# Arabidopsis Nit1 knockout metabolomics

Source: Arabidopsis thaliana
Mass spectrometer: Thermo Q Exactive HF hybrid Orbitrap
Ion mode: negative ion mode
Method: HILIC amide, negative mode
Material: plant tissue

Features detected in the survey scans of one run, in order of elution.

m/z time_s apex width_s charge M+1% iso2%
278.829 66 4.2e5 2 - - -
185.845 66 3.9e5 3 - - -
218.817 66 3.9e5 3 - - -
220.814 66 3.7e5 3 - - -
176.874 66 2.9e5 2 - - -
280.826 66 2.7e5 2 - - -
182.009 66 2.4e5 4 - - -
339.266 66 2.9e6 2 1 21 4
107.024 66 1.6e6 2 1 5 16
402.261 66 8.3e5 2 1 20 -
375.242 66 4.7e5 2 - - -
100.932 67 3.0e6 9 - - -
116.927 67 8.8e5 6 - - -
144.922 67 8.4e5 9 - - -
115.920 67 7.6e5 6 - - -
387.052 67 4.4e5 2 - - -
101.933 67 3.6e5 3 1 6 -
119.946 67 3.3e5 2 - - -
155.873 67 3.1e5 4 - - -
164.835 67 2.6e5 4 - - -
226.996 67 2.6e5 4 - - -
255.822 67 1.1e6 3 - - -
101.023 67 1.1e6 2 1 4 -
257.819 67 1.1e6 3 - - -
160.841 67 8.5e5 4 1 4 103
255.054 67 3.4e5 2 - - -
259.816 67 3.3e5 3 - - -
213.015 67 2.7e5 2 - - -
133.013 67 2.5e5 19 - - -
267.160 67 1.1e6 2 1 17 -
397.227 67 3.9e5 2 - - -
132.867 67 3.5e5 4 - - -
120.056 67 3.3e5 2 - - -
92.024 68 3.5e5 2 - - -
139.039 68 2.6e5 2 - - -
146.996 69 4.9e5 2 - - -
119.946 69 3.2e5 2 - - -
221.082 69 2.8e5 2 - - -
174.015 69 2.5e5 2 - - -
200.020 69 2.6e6 2 1 7 -
72.992 69 2.4e6 2 - - -
99.008 69 1.2e6 2 - - -
277.145 69 1.0e6 2 - - -
89.023 69 4.7e5 3 - - -
145.013 69 4.2e5 2 - - -
154.998 69 3.9e5 2 - - -
100.003 69 3.8e5 2 - - -
259.003 69 3.4e5 2 - - -
162.902 69 3.1e5 2 - - -
115.003 70 9.4e5 2 1 3 -
185.081 70 6.3e5 3 1 13 -
258.044 70 4.1e5 3 - - -
149.968 70 3.4e5 2 - - -
138.019 70 3.3e6 3 1 7 -
208.969 71 2.4e6 2 1 4 8
419.067 71 4.3e5 2 - - -
132.867 71 3.7e5 3 - - -
134.864 71 2.5e5 6 - - -
129.055 71 2.5e5 3 - - -
197.807 71 1.4e6 8 1 2 45
108.019 71 1.3e6 2 - - -
195.810 71 1.2e6 7 1 3 -
255.822 71 8.2e5 3 - - -
257.819 71 7.4e5 3 - - -
116.927 71 5.8e5 2 - - -
187.860 71 5.6e5 3 - - -
186.040 71 4.2e5 2 - - -
189.857 71 3.9e5 3 - - -
101.933 71 3.4e5 5 - - -
259.816 71 2.7e5 3 - - -
151.039 72 3.6e5 2 - - -
173.118 72 2.8e5 2 - - -
462.006 73 3.2e6 2 1 18 -
327.933 73 1.0e6 3 - - -
381.943 73 4.1e5 1 - - -
334.094 73 3.9e5 3 - - -
169.040 73 2.5e5 3 - - -
380.714 73 3.8e6 2 - - -
276.799 73 2.4e6 2 - - -
316.739 73 2.1e6 3 - - -
337.740 73 2.1e6 2 1 13 -
563.554 73 2.0e6 2 - - -
327.907 73 1.6e6 2 - - -
531.630 73 1.2e6 2 - - -
438.650 73 1.0e6 2 - - -
292.773 73 9.2e5 2 - - -
253.810 73 6.5e5 2 - - -
227.830 73 5.3e5 2 - - -
434.654 73 3.9e5 2 - - -
472.845 73 3.8e5 2 - - -
440.645 73 3.6e5 2 - - -
296.953 73 3.5e5 2 - - -
255.833 73 3.5e5 2 - - -
318.932 73 3.4e5 2 - - -
313.839 73 3.1e5 2 - - -
354.743 73 2.6e5 2 - - -
194.892 73 2.5e5 2 - - -
254.916 74 1.5e6 2 - - -
318.737 74 1.1e6 3 - - -
198.004 74 5.5e5 2 - - -
473.615 74 3.0e5 3 - - -
344.713 74 1.3e6 3 - - -
213.963 74 1.2e6 2 - - -
196.976 74 1.0e6 2 - - -
471.618 74 9.9e5 3 - - -
379.682 74 5.9e5 2 - - -
439.694 74 5.8e5 2 - - -
245.804 74 5.7e5 3 - - -
346.710 74 4.4e5 3 - - -
101.023 75 2.7e6 2 - - -
61.987 75 2.3e6 5 - - -
171.065 75 6.0e5 4 - - -
252.778 75 5.5e5 2 - - -
381.680 75 3.2e5 3 - - -
347.758 75 2.6e5 3 - - -
98.024 75 2.6e5 2 - - -
315.029 75 3.0e6 2 1 12 -
240.996 75 9.3e5 2 - - -
287.747 75 3.4e5 3 - - -
289.744 75 3.2e5 3 - - -
177.040 75 2.6e5 3 - - -
314.013 75 3.5e5 3 - - -
251.096 75 3.0e5 1 - - -
112.655 75 2.7e5 1 - - -
299.919 75 2.6e5 3 - - -
248.960 76 3.6e6 2 - - -
114.989 76 1.8e6 2 - - -
264.935 76 1.4e6 2 - - -
212.910 76 1.3e6 2 - - -
215.019 76 1.1e6 3 - - -
329.013 76 6.4e5 2 - - -
261.025 76 4.6e5 3 - - -
154.973 76 3.4e5 2 - - -
187.024 76 2.6e5 3 - - -
495.076 76 3.0e6 2 1 23 -
185.035 76 9.8e5 2 - - -
115.039 76 5.5e5 2 - - -
208.921 76 5.2e5 1 - - -
291.091 76 3.9e5 2 - - -
381.083 77 2.2e6 2 1 18 -
101.023 77 1.5e6 3 - - -
129.018 77 1.3e6 1 - - -
508.995 77 8.7e5 2 1 20 -
134.894 77 3.6e5 4 - - -
224.803 77 3.2e5 5 - - -
187.097 77 3.0e5 2 - - -
427.089 77 2.6e5 1 - - -
321.062 77 2.6e5 2 - - -
208.985 77 3.2e6 2 - - -
151.039 77 2.6e6 2 1 8 -
139.039 77 2.3e6 2 1 8 -
221.045 77 1.8e6 2 - - -
197.807 77 1.7e6 5 - - -
417.060 77 1.6e6 2 - - -
236.005 77 1.5e6 1 - - -
195.810 77 1.4e6 5 - - -
300.922 77 1.3e6 2 - - -
210.983 77 1.1e6 1 - - -
173.008 77 8.8e5 2 - - -
215.129 77 8.6e5 2 - - -
444.079 77 7.5e5 2 1 24 -
199.804 77 7.4e5 5 - - -
169.014 77 6.6e5 2 - - -
99.008 77 6.5e5 1 - - -
68.013 77 6.4e5 3 - - -
127.039 77 6.0e5 3 - - -
791.497 77 5.9e5 2 1 48 -
419.056 77 5.0e5 2 - - -
115.920 77 4.7e5 7 - - -
111.008 77 4.6e5 2 - - -
395.062 77 3.6e5 1 - - -
198.040 77 3.1e5 2 - - -
85.028 77 3.1e5 1 - - -
169.050 77 2.8e5 3 - - -
153.868 77 2.5e5 6 - - -
61.987 78 3.7e6 2 - - -
122.035 78 9.7e5 1 - - -
185.009 78 4.4e5 5 - - -
180.015 78 1.2e6 2 - - -
282.066 78 5.5e5 2 - - -
294.009 78 4.4e5 2 - - -
171.066 78 3.0e5 2 - - -
196.976 78 3.0e5 2 - - -
68.995 79 2.8e6 2 - - -
157.050 79 8.8e5 2 1 9 -
154.998 79 5.8e5 2 - - -
236.096 79 5.7e5 2 - - -
277.075 79 5.2e5 2 - - -
209.990 79 3.8e5 2 - - -
255.822 79 3.3e5 4 - - -
257.819 79 3.0e5 4 - - -
61.987 79 2.9e6 3 - - -
93.033 79 7.5e5 2 - - -
252.900 79 6.7e5 2 - - -
224.953 79 5.1e5 2 - - -
181.014 79 4.0e5 4 1 9 -
131.070 79 2.9e5 4 - - -
228.160 79 2.7e6 2 1 13 -
201.113 79 1.2e6 2 - - -
165.999 79 9.1e5 2 - - -
